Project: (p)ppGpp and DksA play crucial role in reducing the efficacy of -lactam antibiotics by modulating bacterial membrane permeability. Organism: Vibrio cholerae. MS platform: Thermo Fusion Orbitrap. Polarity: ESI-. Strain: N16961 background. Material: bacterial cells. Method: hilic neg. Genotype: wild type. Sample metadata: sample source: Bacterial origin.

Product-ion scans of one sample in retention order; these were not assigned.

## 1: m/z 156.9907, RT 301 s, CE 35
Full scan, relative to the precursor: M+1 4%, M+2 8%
strong (>25%): 59.0135.

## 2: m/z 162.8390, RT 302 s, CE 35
strong (>25%): 162.8389. medium (5-25%): 61.9880,103.9821,135.9206.

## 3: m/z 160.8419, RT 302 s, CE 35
strong (>25%): 160.8418. medium (5-25%): 59.0134,96.9274,98.9648,101.0374.

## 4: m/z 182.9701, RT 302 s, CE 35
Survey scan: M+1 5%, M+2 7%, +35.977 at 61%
strong (>25%): 51.0796,51.9944,85.0163,108.9015.

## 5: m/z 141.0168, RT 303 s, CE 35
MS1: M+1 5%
strong (>25%): 59.0135.

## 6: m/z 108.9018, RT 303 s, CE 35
strong (>25%): 51.5068,63.0131,72.3133,83.5387,87.5263,88.3318.

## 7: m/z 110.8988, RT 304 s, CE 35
strong (>25%): 60.3040,65.7682,74.3383,76.3136,94.7975,98.2562,106.3658,109.1729.

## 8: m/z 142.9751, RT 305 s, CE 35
strong (>25%): 59.0135.

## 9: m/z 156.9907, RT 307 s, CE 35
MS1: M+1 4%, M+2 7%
strong (>25%): 59.0135.

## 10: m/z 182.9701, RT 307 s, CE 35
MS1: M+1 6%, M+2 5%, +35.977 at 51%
strong (>25%): 51.3766,71.5437,91.1052,108.9015,118.0530,123.5385,135.3871,145.5403,173.5549.

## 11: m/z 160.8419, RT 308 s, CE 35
strong (>25%): 160.8416. medium (5-25%): 52.0410,59.0134,65.0204,116.9279,131.8640.

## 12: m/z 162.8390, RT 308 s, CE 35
strong (>25%): 162.8386. medium (5-25%): 52.2825,53.4589,60.6604,61.9879,66.2973,72.7659,101.7161,107.6460,137.4021.

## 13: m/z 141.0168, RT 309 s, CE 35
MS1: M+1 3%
strong (>25%): 59.0135.

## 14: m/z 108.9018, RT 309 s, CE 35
strong (>25%): 52.4248,85.5729,88.7999,89.2246,99.2885,102.0471.

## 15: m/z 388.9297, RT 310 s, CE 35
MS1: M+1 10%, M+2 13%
strong (>25%): 59.0135,92.9275,166.9959,182.9697,240.9284. medium (5-25%): 108.9015,154.0581,221.8540,275.8371,335.1757.

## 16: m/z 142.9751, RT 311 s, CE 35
strong (>25%): 59.0135.

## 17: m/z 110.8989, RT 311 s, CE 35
strong (>25%): 59.0477,68.0328,98.0370,102.1176.

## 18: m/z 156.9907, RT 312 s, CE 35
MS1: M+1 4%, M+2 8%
strong (>25%): 59.0135.

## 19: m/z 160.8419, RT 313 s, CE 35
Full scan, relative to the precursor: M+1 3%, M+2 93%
strong (>25%): 160.8416. medium (5-25%): 59.0134,97.9767,101.1110,145.9830.

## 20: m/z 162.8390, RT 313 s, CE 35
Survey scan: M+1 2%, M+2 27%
strong (>25%): 162.8386. medium (5-25%): 61.9879,71.9288.

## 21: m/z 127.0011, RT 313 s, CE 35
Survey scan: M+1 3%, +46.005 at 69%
strong (>25%): 59.0135. medium (5-25%): 50.9121,52.0480,53.0666,55.0386,57.0192,68.9169,68.9208,93.8913,104.9123.

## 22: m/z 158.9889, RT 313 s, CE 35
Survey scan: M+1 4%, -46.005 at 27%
strong (>25%): 59.0135. medium (5-25%): 61.0176.

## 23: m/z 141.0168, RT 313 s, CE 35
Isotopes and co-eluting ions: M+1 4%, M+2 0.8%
strong (>25%): 59.0135.

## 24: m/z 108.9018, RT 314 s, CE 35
strong (>25%): 56.9909,72.9923,75.0894,75.0920,100.9077,105.1065.

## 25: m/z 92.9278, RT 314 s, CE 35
strong (>25%): 58.9991,60.3328,60.5607,65.0141,85.0516.

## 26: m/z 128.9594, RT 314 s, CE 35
strong (>25%): 58.0681,59.0132,60.2561,64.5211,64.8087,68.4283,73.0818,76.5125,80.7797.

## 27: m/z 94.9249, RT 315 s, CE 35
strong (>25%): 58.6647,59.4551,67.6740.

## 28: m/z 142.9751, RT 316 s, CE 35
strong (>25%): 59.0135.

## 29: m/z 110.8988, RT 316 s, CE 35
strong (>25%): 91.1869,103.6896.

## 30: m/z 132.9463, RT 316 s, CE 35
strong (>25%): 59.0134,76.9170,81.0930,94.1260,101.0630,111.9720.

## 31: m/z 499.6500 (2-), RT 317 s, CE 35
strong (>25%): 78.9587,134.0467,382.5509. medium (5-25%): 158.9247,173.5433,272.9569,315.0235,339.0782,408.0118,686.1425.

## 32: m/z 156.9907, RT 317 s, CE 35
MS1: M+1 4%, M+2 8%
strong (>25%): 59.0135.

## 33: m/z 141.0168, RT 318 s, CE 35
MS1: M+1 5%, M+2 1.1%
strong (>25%): 59.0135.

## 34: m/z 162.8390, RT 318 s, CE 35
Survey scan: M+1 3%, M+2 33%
strong (>25%): 162.8385. medium (5-25%): 60.0557,61.9879,66.9197,82.9548,85.0449,101.9438,130.1739,134.1602.

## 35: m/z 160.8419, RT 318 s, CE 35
strong (>25%): 160.8418. medium (5-25%): 56.0022,59.0134,94.8675,128.0344,141.1062.

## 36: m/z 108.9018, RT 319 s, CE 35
strong (>25%): 51.1557,53.3158,58.7077,58.8566,70.5443,73.5843,79.1795,79.6265,79.6294,81.7413.

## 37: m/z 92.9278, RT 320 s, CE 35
strong (>25%): 53.2766,59.0134,59.9263,63.4481,65.0141.

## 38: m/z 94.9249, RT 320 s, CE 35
strong (>25%): 56.3035,59.3141,61.1262,61.7285,63.5565,64.7973,70.7232,76.9697,84.5518.

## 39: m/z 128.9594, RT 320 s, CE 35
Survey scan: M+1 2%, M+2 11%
strong (>25%): 51.3935,60.1984,74.4775,81.0636,83.9816,88.8398.

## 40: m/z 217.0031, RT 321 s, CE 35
strong (>25%): 59.0135,174.9924. medium (5-25%): 181.0713,217.0026.

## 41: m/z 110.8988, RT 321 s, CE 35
strong (>25%): 50.1108,59.8480,60.7652,65.0165,69.0201,80.2987,85.8598.

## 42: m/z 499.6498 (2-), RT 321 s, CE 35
strong (>25%): 78.9587,134.0467. medium (5-25%): 96.9690,158.9246,272.9562,339.0783,357.0878,382.5491,686.1422,920.3433.

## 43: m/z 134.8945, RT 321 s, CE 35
strong (>25%): 59.0134,99.9254,107.0356,134.8943. medium (5-25%): 62.9676.

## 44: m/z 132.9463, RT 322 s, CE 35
strong (>25%): 51.7760,58.8336,59.0135,59.9262,75.5109,84.4525,88.7954,97.6227.

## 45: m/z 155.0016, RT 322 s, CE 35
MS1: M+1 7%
strong (>25%): 59.0135.

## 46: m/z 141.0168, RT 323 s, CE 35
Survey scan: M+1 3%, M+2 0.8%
strong (>25%): 59.0135.

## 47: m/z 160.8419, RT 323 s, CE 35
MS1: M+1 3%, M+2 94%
strong (>25%): 58.0300,59.0135,75.8836,111.0193,120.8889,158.1110,160.8416.

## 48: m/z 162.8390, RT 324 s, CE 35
strong (>25%): 61.9879,112.9527,162.8386. medium (5-25%): 57.9172,87.0684,150.9018.

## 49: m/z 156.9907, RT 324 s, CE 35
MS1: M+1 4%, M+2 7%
strong (>25%): 59.0135.

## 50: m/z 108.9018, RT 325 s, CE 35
strong (>25%): 53.0405,54.8779,55.3068,57.6567,65.7780,70.1932,83.8664,95.9083,102.6782.

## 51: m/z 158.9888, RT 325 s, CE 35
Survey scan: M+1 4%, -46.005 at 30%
strong (>25%): 59.0135. medium (5-25%): 61.0176.

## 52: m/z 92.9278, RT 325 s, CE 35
strong (>25%): 58.6148,59.0134,61.4956,65.0141,72.1142,81.9238,91.1687.

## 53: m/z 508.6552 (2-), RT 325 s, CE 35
strong (>25%): 78.9587,134.0468,382.5496. medium (5-25%): 158.9247,315.0219,339.0787,357.0889,408.0112,508.6535,686.1420.

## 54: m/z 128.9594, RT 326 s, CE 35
strong (>25%): 54.9618,57.8346,61.8732,62.1174,64.3778,67.3343,69.0844,87.0454.

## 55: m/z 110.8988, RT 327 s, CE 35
strong (>25%): 50.4088,56.0042,56.1932,67.6121,72.7063,100.4989.

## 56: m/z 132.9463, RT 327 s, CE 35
strong (>25%): 59.0134,64.0460,69.5780,83.7845,84.3280,99.0940,102.5966,128.6475.

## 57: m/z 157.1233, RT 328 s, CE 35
strong (>25%): 59.0135.

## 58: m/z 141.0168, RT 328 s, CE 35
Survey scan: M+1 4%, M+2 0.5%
strong (>25%): 59.0135.

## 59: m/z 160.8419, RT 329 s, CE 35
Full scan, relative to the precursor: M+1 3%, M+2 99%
strong (>25%): 56.0542,59.0134,60.0560,71.0133,85.0291,160.8414.

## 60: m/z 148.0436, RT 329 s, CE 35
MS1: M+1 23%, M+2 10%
strong (>25%): 50.2041,52.9175,56.8741,75.1779,84.2492,96.1682,106.8275,107.7430,110.2062.

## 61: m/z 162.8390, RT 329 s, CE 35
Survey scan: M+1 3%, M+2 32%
strong (>25%): 61.9880,76.1041,113.8458,162.8383. medium (5-25%): 148.0022.

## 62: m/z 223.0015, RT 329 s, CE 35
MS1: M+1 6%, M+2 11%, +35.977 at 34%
strong (>25%): 59.0134,60.8544,71.5053,92.0772,97.0653,124.3614,125.2052,173.5435. medium (5-25%): 55.7390,70.3642.

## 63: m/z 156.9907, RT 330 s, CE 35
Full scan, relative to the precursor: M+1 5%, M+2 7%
strong (>25%): 59.0135.

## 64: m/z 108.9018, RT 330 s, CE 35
strong (>25%): 59.7287,63.3259,69.1448,70.7804,72.9658,73.2271,75.5689,76.7082,90.5867,101.5734.

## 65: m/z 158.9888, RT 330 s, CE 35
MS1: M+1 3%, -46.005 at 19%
strong (>25%): 59.0135. medium (5-25%): 61.0177.

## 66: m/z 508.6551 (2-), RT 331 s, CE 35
strong (>25%): 78.9587,134.0468,382.5492. medium (5-25%): 96.9690,158.9250,173.5543,339.0782,357.0876,383.0515,686.1418.

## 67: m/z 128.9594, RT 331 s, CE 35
strong (>25%): 50.0202,56.9631,73.1492,78.1816,80.3124,123.1504.

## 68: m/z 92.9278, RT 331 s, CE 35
strong (>25%): 50.2350,51.4066,52.9645,55.3364,56.3202,57.6330,65.0141,69.4152.

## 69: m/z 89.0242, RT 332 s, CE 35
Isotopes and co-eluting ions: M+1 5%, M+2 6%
strong (>25%): 60.9047,79.8926,80.9172,89.0239.

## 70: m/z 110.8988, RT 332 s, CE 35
strong (>25%): 60.4112,72.5035.

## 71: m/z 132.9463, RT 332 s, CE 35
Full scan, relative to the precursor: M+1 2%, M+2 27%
strong (>25%): 54.4561,56.3796,58.4529,59.0134,61.4840,88.6687.

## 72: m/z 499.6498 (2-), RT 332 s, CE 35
strong (>25%): 78.9587,134.0467,382.5486. medium (5-25%): 158.9249,254.9464,272.9561,315.0229,339.0786,668.4685,686.1405.

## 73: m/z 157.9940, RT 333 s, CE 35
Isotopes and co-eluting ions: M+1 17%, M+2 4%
strong (>25%): 59.0135,60.0169.

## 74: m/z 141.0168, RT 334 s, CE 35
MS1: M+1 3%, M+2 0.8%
strong (>25%): 59.0135.

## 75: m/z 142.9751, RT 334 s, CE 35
strong (>25%): 59.0135.

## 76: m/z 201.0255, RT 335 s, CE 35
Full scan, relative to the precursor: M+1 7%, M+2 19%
strong (>25%): 59.0135. medium (5-25%): 51.0385,60.0428,149.9738,149.9808,149.9877,150.0094,150.0164,153.0886,165.9652.

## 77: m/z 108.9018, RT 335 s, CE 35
strong (>25%): 51.7421,53.5691,54.6140,76.1762,77.4093,87.5676,98.9263,99.3498,108.9010.

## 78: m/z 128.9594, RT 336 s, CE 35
strong (>25%): 56.2711,56.6725,57.0341,59.0135,66.4733,66.4929,69.2191,72.8215,108.9143,119.8255.

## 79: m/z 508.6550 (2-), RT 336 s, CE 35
strong (>25%): 78.9587,134.0467,382.5503. medium (5-25%): 339.0782,357.0887,383.0513,419.0437,508.6544,686.1401,938.3456.

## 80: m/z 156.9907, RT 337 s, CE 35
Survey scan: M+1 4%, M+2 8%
strong (>25%): 59.0135.

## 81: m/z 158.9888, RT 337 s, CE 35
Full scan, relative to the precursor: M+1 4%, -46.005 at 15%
strong (>25%): 59.0135. medium (5-25%): 61.0178.

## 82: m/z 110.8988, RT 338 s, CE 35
strong (>25%): 51.5703,52.0785,57.0374,59.6063,71.1612,91.2686,104.3035.

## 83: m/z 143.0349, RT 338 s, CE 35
strong (>25%): 59.0135.

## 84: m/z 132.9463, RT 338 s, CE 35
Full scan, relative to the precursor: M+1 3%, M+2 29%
strong (>25%): 58.9522,59.0133,96.0119.

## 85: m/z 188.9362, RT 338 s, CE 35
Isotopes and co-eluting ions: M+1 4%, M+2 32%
strong (>25%): 59.0133,71.0133,115.0030,127.1326,138.0417,149.9675,149.9888,150.0023,155.1717,163.1208.

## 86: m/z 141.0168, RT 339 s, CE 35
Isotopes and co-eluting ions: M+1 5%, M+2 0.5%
strong (>25%): 59.0135.

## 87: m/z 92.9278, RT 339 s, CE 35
strong (>25%): 59.0133,65.0141,90.0521.

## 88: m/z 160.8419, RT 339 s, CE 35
strong (>25%): 50.9170,59.0133,60.0169,160.8415.

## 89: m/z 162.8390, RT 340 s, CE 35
strong (>25%): 54.0137,61.9878,120.0773,162.8392.

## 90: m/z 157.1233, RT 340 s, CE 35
strong (>25%): 59.0135.

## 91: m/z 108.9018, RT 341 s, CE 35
strong (>25%): 55.4491,55.6198,56.5244,57.2503,57.5021,58.0873,86.8230,88.8314,96.3071.

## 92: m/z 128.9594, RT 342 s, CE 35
strong (>25%): 70.8895,76.0627,83.0498,109.9633.

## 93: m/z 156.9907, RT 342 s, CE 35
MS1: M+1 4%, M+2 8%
strong (>25%): 59.0135.

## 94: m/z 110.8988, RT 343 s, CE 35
strong (>25%): 55.7551,56.3908,58.1313,66.2431,73.0774,84.2756,85.5233,102.8076.

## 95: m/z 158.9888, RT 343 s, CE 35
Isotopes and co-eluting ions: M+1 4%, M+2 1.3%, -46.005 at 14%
strong (>25%): 59.0135. medium (5-25%): 61.0177.

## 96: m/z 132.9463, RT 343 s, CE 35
strong (>25%): 59.0135. medium (5-25%): 53.4670,55.7873,56.1989,70.2048,74.3466,102.5392,106.0404,115.5165,127.3854.

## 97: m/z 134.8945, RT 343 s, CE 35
strong (>25%): 59.0134,99.9252,134.8941. medium (5-25%): 107.0358,118.9401.

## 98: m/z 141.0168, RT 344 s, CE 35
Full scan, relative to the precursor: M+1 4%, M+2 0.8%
strong (>25%): 59.0135.

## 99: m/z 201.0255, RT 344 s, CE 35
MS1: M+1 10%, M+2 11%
strong (>25%): 59.0135,173.5543. medium (5-25%): 88.4730,118.6551,120.7683,124.0567,136.1543,165.2737.

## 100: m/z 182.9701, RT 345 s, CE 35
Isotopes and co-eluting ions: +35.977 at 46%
strong (>25%): 102.1037,108.9015,151.8304,161.0265.
